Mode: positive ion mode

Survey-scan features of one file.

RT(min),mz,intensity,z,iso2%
4.11,434.012,8.4e1,-,-
4.12,611.147,1.4e2,-,-
4.12,437.986,7.9e1,-,-
4.13,449.092,1.9e3,-,-
4.13,450.103,4.9e2,-,-
4.14,151.037,8.4e1,-,-
4.17,547.131,2.5e2,1,-
4.17,1129.291,9.6e1,-,-
4.18,566.143,2.2e3,1,-
4.19,339.063,4.6e2,-,-
4.21,181.047,1.0e2,-,-
4.23,595.148,2.0e3,-,-
4.26,236.176,4.7e2,-,-
4.30,596.156,2.9e3,1,6
4.30,433.106,3.3e2,-,-
4.30,1242.211,1.1e2,1,-
4.30,649.074,1.4e2,-,-
4.35,480.210,9.4e2,1,-
4.35,338.081,2.3e2,-,-
4.35,339.077,8.3e1,-,-
4.40,757.176,6.4e3,1,10
4.40,565.142,2.1e2,-,-
4.40,179.069,1.6e2,-,-
4.40,197.078,8.8e1,-,-
4.42,787.190,5.0e3,1,10
4.42,482.226,7.9e2,-,-
4.43,626.166,3.0e3,1,6
4.43,463.118,1.9e2,1,-
4.43,819.180,7.7e1,-,-
4.44,678.076,1.2e2,-,-
4.44,679.081,9.0e1,-,-
4.46,535.133,6.9e2,-,-
4.46,480.211,8.1e2,1,-
4.48,579.159,8.2e1,1,-
4.51,482.228,5.0e2,-,-
4.53,653.120,1.8e2,1,-
4.54,683.128,1.8e3,1,9
4.54,715.121,1.3e2,1,14
4.54,682.124,7.8e1,-,-
4.56,279.165,1.4e2,-,-
4.57,433.104,4.9e2,1,-
4.57,496.206,9.0e1,-,-
4.62,370.236,8.3e1,-,-
4.63,347.161,7.5e1,-,-
4.66,503.179,9.9e2,1,7
4.66,311.123,2.7e2,-,-
4.66,341.134,2.2e2,-,-
4.66,669.153,1.6e2,-,-
4.66,538.214,1.5e2,1,-
4.66,520.184,1.3e2,-,-
4.66,595.146,1.2e2,-,-
4.67,339.066,3.3e2,-,-
4.67,323.124,2.1e2,-,-
4.68,757.181,3.7e2,-,-
4.68,787.192,1.4e2,-,-
4.70,331.146,1.2e2,-,-
4.71,147.040,3.3e2,-,-
4.71,165.053,1.0e2,-,-
4.73,463.114,4.5e2,1,7
4.74,449.099,3.6e2,1,-
4.75,655.172,9.6e1,-,-
4.76,595.156,8.2e1,-,-
4.79,321.054,1.8e2,-,-
4.79,339.073,1.7e2,-,-
4.80,285.166,2.8e2,1,-
4.80,447.216,1.0e2,-,-
4.80,487.206,8.3e1,-,-
4.81,677.193,2.1e2,-,-
4.85,802.208,3.4e3,1,7
4.86,147.042,1.3e2,-,-
4.87,741.186,4.2e3,1,11
4.88,331.072,1.1e3,1,-
4.88,493.120,1.1e3,1,-
4.88,177.052,1.1e2,1,-
4.88,775.193,9.2e1,-,-
4.89,771.177,1.1e4,-,-
4.89,772.198,3.9e3,1,6
4.89,825.122,9.5e1,-,-
4.91,385.118,1.3e2,1,-
4.92,655.171,7.6e2,1,-
4.92,347.069,2.3e2,-,-
4.92,509.115,1.3e2,1,-
4.96,515.140,2.7e2,1,-
4.97,515.146,2.0e2,-,-
5.01,671.174,1.4e2,-,-
5.01,595.155,9.1e1,1,-
5.01,285.165,2.4e2,-,-
5.01,487.208,1.1e2,-,-
5.03,569.310,1.1e2,2,-
5.04,639.175,2.0e3,1,9
5.04,438.094,1.5e2,-,-
5.07,609.171,1.6e2,1,-
5.07,655.173,1.7e2,1,-
5.10,347.071,1.4e2,-,-
5.10,509.121,9.3e1,-,-
5.11,577.140,8.5e2,1,-
5.12,625.162,6.3e2,1,9
5.14,741.185,5.6e2,1,11
5.15,569.176,1.2e2,-,-
5.15,595.153,9.7e1,-,-
5.16,801.205,2.2e2,-,-
5.18,771.194,6.1e2,1,15
5.19,799.153,9.8e1,-,-
5.25,353.080,6.0e2,1,-
5.27,859.172,1.7e3,1,12
5.31,493.104,4.5e3,-,-
5.31,494.119,1.7e3,-,-
5.31,985.237,1.6e3,1,16
5.31,495.133,4.0e2,1,-
5.31,492.114,1.5e2,-,-
5.31,331.075,1.3e2,-,-
5.31,1039.153,9.6e1,1,26
5.31,354.087,8.3e1,-,-
5.32,829.163,1.7e2,1,-
5.34,463.114,4.1e2,1,-
5.34,214.176,1.5e2,-,-
5.35,845.188,1.2e2,1,-
5.47,659.184,1.5e2,-,-
5.50,831.212,5.7e2,-,-
5.51,744.201,1.1e2,-,-
5.53,493.121,9.3e2,1,6
5.54,689.189,9.1e2,1,9
5.54,719.200,7.8e2,1,10
5.54,331.073,1.1e2,-,-
5.55,515.144,2.5e2,-,-
5.56,754.250,8.9e1,-,-
5.57,801.199,9.5e1,1,-
5.65,659.182,2.6e2,1,-
5.65,719.203,1.5e2,-,-
5.66,599.294,9.9e1,1,-
5.67,801.204,7.0e2,1,-
5.68,158.960,1.1e2,-,-
5.71,567.159,1.9e2,1,-
5.72,659.147,9.2e1,-,-
5.72,689.191,1.0e3,1,11
5.76,771.202,1.3e2,1,-
5.80,411.029,4.9e2,-,-
5.81,331.078,9.2e1,-,-
5.81,412.038,8.7e1,-,-
5.82,579.121,2.7e2,-,-
5.82,982.847,1.4e2,-,-
5.84,557.154,2.7e2,1,8
6.01,211.128,4.1e2,-,-
6.01,193.120,9.8e1,-,-
6.05,699.176,2.0e2,-,-
6.06,775.195,8.4e1,-,-
6.06,469.105,8.3e1,1,-
6.09,659.184,3.1e2,1,-
6.11,671.183,1.1e2,1,17
6.15,689.192,3.9e2,1,11
6.16,211.129,8.4e1,-,-
6.24,557.154,1.2e2,1,-
6.24,659.182,8.8e1,-,-
6.30,689.193,2.0e2,-,-
6.32,430.123,8.0e1,-,-
6.35,669.162,8.5e1,1,-
6.41,761.211,1.6e3,1,12
6.41,557.152,7.4e2,1,11
6.41,796.248,3.2e2,1,17
6.41,801.204,1.6e2,1,25
6.41,873.160,1.1e2,1,-
6.41,547.281,7.8e1,1,-
6.49,419.092,1.3e2,-,-
7.00,599.288,9.2e1,-,-
7.04,497.132,2.0e2,1,-
7.09,331.067,1.3e3,-,-
7.09,332.079,3.3e2,-,-
7.12,527.142,6.3e2,1,-
7.15,294.211,2.5e2,-,-
7.15,364.126,2.4e2,-,-
7.16,710.351,1.7e3,-,-
7.16,275.186,1.4e3,-,-
7.16,711.356,1.3e3,1,43
7.16,293.200,1.1e3,-,-
7.16,351.205,9.1e2,-,-
7.16,195.132,4.5e2,1,-
7.16,681.399,3.1e2,1,10
7.16,505.339,2.6e2,1,-
7.16,352.213,2.4e2,1,-
7.16,715.355,2.3e2,1,26
7.16,149.129,1.8e2,1,-
7.16,367.181,1.6e2,1,-
7.16,383.145,1.6e2,1,-
7.16,621.417,1.6e2,-,-
7.16,257.187,1.3e2,-,-
7.16,487.329,1.3e2,1,-
7.16,585.402,1.2e2,1,-
7.16,708.357,1.2e2,-,-
7.16,213.146,1.2e2,-,-
7.16,266.058,1.1e2,-,-
7.16,709.360,9.9e1,-,-
7.16,159.115,9.6e1,-,-
7.16,374.283,9.3e1,-,-
7.17,311.219,1.1e2,-,-
7.17,177.124,9.9e1,1,-
7.19,385.145,1.0e2,-,-
7.19,697.330,9.6e1,1,-
7.21,497.130,1.8e2,1,-
7.31,527.144,4.0e2,1,8
7.38,158.960,1.3e2,-,-
